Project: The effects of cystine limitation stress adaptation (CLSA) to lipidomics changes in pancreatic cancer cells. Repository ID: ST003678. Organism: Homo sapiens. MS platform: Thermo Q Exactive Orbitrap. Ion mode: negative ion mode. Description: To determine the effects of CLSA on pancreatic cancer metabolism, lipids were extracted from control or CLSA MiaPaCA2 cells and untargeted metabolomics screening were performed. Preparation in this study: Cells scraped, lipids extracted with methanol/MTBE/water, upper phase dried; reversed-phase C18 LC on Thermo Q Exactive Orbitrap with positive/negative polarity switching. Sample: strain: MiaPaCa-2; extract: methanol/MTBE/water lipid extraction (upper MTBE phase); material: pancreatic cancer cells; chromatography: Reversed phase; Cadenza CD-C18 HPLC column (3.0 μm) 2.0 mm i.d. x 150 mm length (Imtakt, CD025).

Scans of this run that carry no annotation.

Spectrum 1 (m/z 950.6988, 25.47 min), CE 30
mz:
68.996 69.092 112.987
I:
16 12 100

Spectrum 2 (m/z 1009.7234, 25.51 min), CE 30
mz:
71.014 89.025 101.025 140.938 173.047 423.315 660.939 702.089 755.842
I:
34 32 100 28 33 26 30 27 32

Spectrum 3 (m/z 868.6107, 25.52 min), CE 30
mz:
253.218 281.249 305.249 339.328 367.359
I:
36 100 8 34 12

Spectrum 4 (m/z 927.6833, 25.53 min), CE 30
mz:
112.987 281.249 799.679
I:
100 6 8

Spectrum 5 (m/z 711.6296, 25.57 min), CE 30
mz:
53.080 61.988 66.896 125.991 130.002 135.061 164.976 278.296 327.154 479.350 494.694 533.132 576.432 600.594 652.397
I:
16 100 14 15 15 17 15 16 16 18 17 17 17 16 17

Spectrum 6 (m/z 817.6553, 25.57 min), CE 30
mz:
150.033 153.020 163.041 182.023 185.838 203.072 204.079 224.746 272.142 355.008 560.148 773.666 792.202 817.655
I:
4 1 1 6 1 4 2 1 1 1 1 10 1 100

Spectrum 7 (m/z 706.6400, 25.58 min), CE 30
mz:
77.037 118.106 122.087 126.027 140.054 183.002 227.771 227.786 247.158 335.755 362.058 404.391 424.956 446.028 512.806 614.950
I:
72 77 65 73 81 71 73 92 86 71 71 100 73 80 77 95

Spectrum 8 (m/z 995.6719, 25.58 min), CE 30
mz:
112.987 799.674
I:
100 6

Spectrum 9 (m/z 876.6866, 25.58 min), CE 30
mz:
61.988 69.065 69.067
I:
100 11 8

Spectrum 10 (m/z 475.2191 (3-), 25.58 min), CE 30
mz:
162.562 165.558 190.218 195.238 221.838 247.414 248.871 343.315 388.075 389.565 389.653 419.352 465.945 648.809 1146.799 1185.669 1257.545 1328.500
I:
72 69 75 74 74 77 81 77 83 75 85 84 80 94 92 86 78 100

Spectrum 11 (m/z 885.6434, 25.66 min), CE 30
mz:
168.044 773.663 817.656 818.659 825.690
I:
18 21 100 10 28

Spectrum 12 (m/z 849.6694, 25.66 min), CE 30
mz:
78.959 101.931 110.935 115.844 157.182 168.044 227.784 235.897 339.114 459.001 495.148 670.353 799.673
I:
48 9 10 11 10 100 12 11 10 11 11 12 86

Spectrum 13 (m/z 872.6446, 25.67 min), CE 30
mz:
78.959 152.997 255.233 281.249 365.343 367.358 393.374 503.351 521.358
I:
33 63 5 50 20 100 4 19 5

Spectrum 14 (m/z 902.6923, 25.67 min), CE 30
mz:
87.009 241.218 255.233 379.359 701.387
I:
4 21 100 47 4

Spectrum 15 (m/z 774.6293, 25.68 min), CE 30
mz:
68.996 112.987 255.233 324.299 339.327
I:
44 100 64 4 14

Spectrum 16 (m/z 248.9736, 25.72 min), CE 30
mz:
103.921 112.987 248.974
I:
1 16 100

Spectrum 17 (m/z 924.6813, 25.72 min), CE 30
mz:
112.987
I:
100

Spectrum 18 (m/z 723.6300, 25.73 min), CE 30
mz:
61.988 70.048
I:
100 7

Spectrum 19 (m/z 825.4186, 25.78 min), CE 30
mz:
61.988
I:
100

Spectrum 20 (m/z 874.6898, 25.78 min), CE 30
mz:
61.988 78.959 152.997 255.233 281.249 282.253 367.359 368.362 369.366
I:
100 10 19 17 7 7 13 17 9

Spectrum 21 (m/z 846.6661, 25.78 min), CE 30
mz:
69.892 77.088 113.033 134.166 135.966 137.821 147.012 164.942 201.876 225.868 227.890 255.233 268.865 326.910 367.359 393.361 663.193
I:
45 42 43 53 40 41 41 54 45 42 60 55 47 49 100 40 50

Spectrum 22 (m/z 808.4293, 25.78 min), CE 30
mz:
69.915 82.096 90.111 227.978 280.276 333.128 440.146 522.695 714.864 782.051 785.366
I:
88 63 75 100 66 81 86 69 81 84 76

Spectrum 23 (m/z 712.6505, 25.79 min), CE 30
mz:
61.988 176.181 228.068 250.274 267.233 358.851 366.373 367.358 392.391 410.401 422.401 505.547 539.589 544.022 556.661 630.621 635.816 666.642
I:
11 7 9 7 78 7 11 38 8 100 86 8 7 8 8 13 7 40

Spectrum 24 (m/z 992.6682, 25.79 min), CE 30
mz:
112.987
I:
100

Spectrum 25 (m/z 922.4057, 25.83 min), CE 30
mz:
115.922 116.930 158.976
I:
100 5 20

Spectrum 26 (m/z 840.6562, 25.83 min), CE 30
mz:
140.013 196.038 267.233 281.249 282.252 295.265 379.359 393.374
I:
7 4 18 100 5 4 35 5

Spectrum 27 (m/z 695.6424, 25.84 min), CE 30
mz:
58.922 61.988 120.076 545.349 578.308 632.271 649.635
I:
9 100 9 10 10 10 13

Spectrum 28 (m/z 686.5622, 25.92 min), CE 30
mz:
61.988
I:
100

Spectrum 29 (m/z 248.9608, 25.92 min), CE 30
mz:
112.987
I:
100

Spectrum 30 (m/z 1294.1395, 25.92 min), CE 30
mz:
175.213 200.004 201.072 227.948 559.463 569.635 603.661 670.720 693.472 814.217 1010.179
I:
48 48 50 100 54 48 59 69 68 58 73

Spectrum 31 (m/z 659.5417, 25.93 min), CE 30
mz:
216.894 301.688 311.216 377.195 469.272
I:
77 79 85 85 100

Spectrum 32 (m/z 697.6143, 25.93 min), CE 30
mz:
61.988
I:
100

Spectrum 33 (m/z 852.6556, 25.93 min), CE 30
mz:
140.013 305.249 367.359
I:
8 100 32

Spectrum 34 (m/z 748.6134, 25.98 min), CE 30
mz:
68.996 112.987
I:
32 100

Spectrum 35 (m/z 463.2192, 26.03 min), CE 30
mz:
57.034 71.101 87.009 95.051 95.931 99.046 112.987 113.062 117.981 145.052 149.011 190.832 219.202 273.135 279.771 384.460 442.443 460.423
I:
95 100 84 67 47 58 91 80 48 55 45 49 48 69 52 44 47 44

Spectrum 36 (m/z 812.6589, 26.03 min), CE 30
mz:
281.249 365.343 548.409
I:
100 51 4

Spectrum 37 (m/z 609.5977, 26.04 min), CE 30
mz:
58.004 84.968 96.129 130.905 191.053 193.976 253.202 286.166 378.673 444.431 446.501 507.817 590.617
I:
73 81 92 78 96 89 94 89 84 100 95 88 98

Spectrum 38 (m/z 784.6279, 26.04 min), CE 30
mz:
255.233 281.249 337.311 365.343
I:
26 13 27 100

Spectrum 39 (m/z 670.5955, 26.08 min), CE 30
mz:
61.988 115.148 163.950 173.058 191.947 377.397 427.017 454.923
I:
100 24 21 22 25 25 25 27

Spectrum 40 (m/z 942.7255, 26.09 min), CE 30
mz:
112.987 168.044 281.249 282.252 393.374
I:
6 4 100 4 49

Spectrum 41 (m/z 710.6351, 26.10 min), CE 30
mz:
69.938 69.940 84.884 158.079 266.250 348.932 408.386 424.380 625.196 664.625
I:
49 14 9 9 10 10 11 15 12 100

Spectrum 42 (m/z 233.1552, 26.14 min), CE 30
mz:
83.051 100.927 233.155
I:
2 1 100

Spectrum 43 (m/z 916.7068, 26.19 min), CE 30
mz:
112.987 255.233 393.374
I:
6 100 47

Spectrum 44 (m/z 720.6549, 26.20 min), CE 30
mz:
237.222 263.238 375.363 392.390 393.375 418.406 418.433 434.401 626.626 642.623 644.634 674.650
I:
30 19 14 29 17 100 5 19 5 5 12 46

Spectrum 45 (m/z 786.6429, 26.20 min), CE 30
mz:
255.233 281.248 337.311 338.315 365.343
I:
48 16 55 4 100

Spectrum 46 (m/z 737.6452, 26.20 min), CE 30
mz:
61.988
I:
100

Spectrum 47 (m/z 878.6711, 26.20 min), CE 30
mz:
61.988 140.013 196.039 227.896 331.264 358.058 367.358
I:
4 7 5 6 100 4 48

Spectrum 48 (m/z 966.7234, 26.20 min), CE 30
mz:
303.233 395.390
I:
100 43

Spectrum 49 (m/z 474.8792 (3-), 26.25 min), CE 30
mz:
112.624 112.987 120.544 138.896 174.282 176.630 325.365 393.072 421.726 593.558 683.208 685.449 752.248 1000.564
I:
48 100 43 44 50 47 46 52 48 47 48 48 58 52

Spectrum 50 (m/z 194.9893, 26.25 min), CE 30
mz:
130.994
I:
100

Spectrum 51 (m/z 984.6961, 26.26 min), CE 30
mz:
78.959 112.987 168.044 255.233 667.519 668.523 669.534
I:
4 100 7 14 4 5 4

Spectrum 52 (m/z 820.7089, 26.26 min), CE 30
mz:
87.009 127.041 144.993 145.052 170.853 179.933 227.791 240.102 436.163 527.766 620.602
I:
95 37 52 100 6 6 8 9 7 8 7

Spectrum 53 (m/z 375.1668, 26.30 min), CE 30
mz:
57.034 59.014 61.988 83.912 87.009 97.030 99.046 100.060 102.958 112.987 127.870 143.072 164.049 278.873 329.160 339.758
I:
44 62 52 51 99 74 73 46 100 63 42 84 52 43 56 44

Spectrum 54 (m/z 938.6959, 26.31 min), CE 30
mz:
112.987 281.249
I:
100 14

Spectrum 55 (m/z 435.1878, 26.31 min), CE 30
mz:
51.947 57.034 61.988 87.009 144.835 277.020 407.832
I:
52 56 86 100 63 56 60

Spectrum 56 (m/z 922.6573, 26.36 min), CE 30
mz:
281.249 282.252 393.374
I:
100 5 29

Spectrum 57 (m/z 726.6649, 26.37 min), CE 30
mz:
51.939 56.067 61.988 90.002 95.860 122.068 254.721 357.081 368.781 403.792 436.417 577.992 663.470
I:
55 46 64 51 64 58 49 55 54 63 100 54 59

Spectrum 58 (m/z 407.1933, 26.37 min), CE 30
mz:
57.034 61.988 99.046 113.062 130.114 383.022
I:
60 81 68 100 64 68

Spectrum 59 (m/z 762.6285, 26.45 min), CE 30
mz:
68.996 112.987
I:
29 100

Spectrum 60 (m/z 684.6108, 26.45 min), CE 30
mz:
50.917 54.989 57.003 82.892 82.946 83.057 121.027 154.880 229.061 229.075 240.884 272.997 309.127 317.274 322.281 442.519 450.370 595.271
I:
69 62 59 58 60 66 63 56 88 100 61 65 67 64 70 78 62 74

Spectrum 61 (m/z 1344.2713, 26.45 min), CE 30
mz:
237.223 263.238 349.348 366.375 367.359 392.390 408.385 616.605 618.621 648.632 649.638
I:
12 12 9 10 9 37 10 6 15 100 11

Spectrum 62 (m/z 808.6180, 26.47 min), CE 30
mz:
57.034 97.067 101.025 115.922 158.976 159.067
I:
9 32 12 100 29 12

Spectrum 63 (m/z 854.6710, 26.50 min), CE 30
mz:
204.974 281.249 393.374
I:
11 100 24

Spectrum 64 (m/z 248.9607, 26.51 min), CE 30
mz:
112.987
I:
100

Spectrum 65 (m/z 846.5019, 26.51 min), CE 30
mz:
61.080 102.900 107.893 112.986 130.993 152.997 164.155 196.782 211.828 343.333 395.849 554.126 586.645 682.269
I:
47 54 56 100 91 53 49 53 65 50 60 63 56 60

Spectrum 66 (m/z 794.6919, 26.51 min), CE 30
mz:
87.009 127.041 144.993 145.052 168.044 247.017 315.857 437.820 534.468 557.897 606.369
I:
100 41 59 97 4 4 5 4 4 5 4

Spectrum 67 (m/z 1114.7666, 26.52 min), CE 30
mz:
89.025 101.025 112.987 139.890 168.099 243.048 308.335 513.344 705.940
I:
4 6 100 4 4 4 5 4 4

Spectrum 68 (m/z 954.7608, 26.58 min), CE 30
mz:
112.987 253.217 255.234 281.249 283.264
I:
12 30 33 100 19

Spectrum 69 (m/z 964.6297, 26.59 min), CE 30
mz:
112.987 281.249 367.358 564.405 828.651
I:
5 100 34 5 5

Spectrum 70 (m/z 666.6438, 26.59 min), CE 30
mz:
54.898 73.059 84.999 197.853 344.288 344.679 354.992 457.921
I:
76 71 77 92 77 100 82 79

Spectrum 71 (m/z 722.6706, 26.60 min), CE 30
mz:
71.017 244.811 299.881 349.680 487.468 625.034
I:
69 77 75 87 100 75

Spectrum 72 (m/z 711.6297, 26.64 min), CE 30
mz:
61.988 182.917 441.144 455.365
I:
100 12 13 12

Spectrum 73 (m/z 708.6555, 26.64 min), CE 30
mz:
60.908 69.926 71.008 112.986 168.795 178.991 232.767 237.222 263.238 288.692 315.284 406.406 414.670 416.693 662.647
I:
19 16 16 16 16 15 17 19 20 17 16 100 21 21 75

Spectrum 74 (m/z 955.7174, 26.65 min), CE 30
mz:
112.987 281.249 718.972 827.707
I:
100 15 4 7
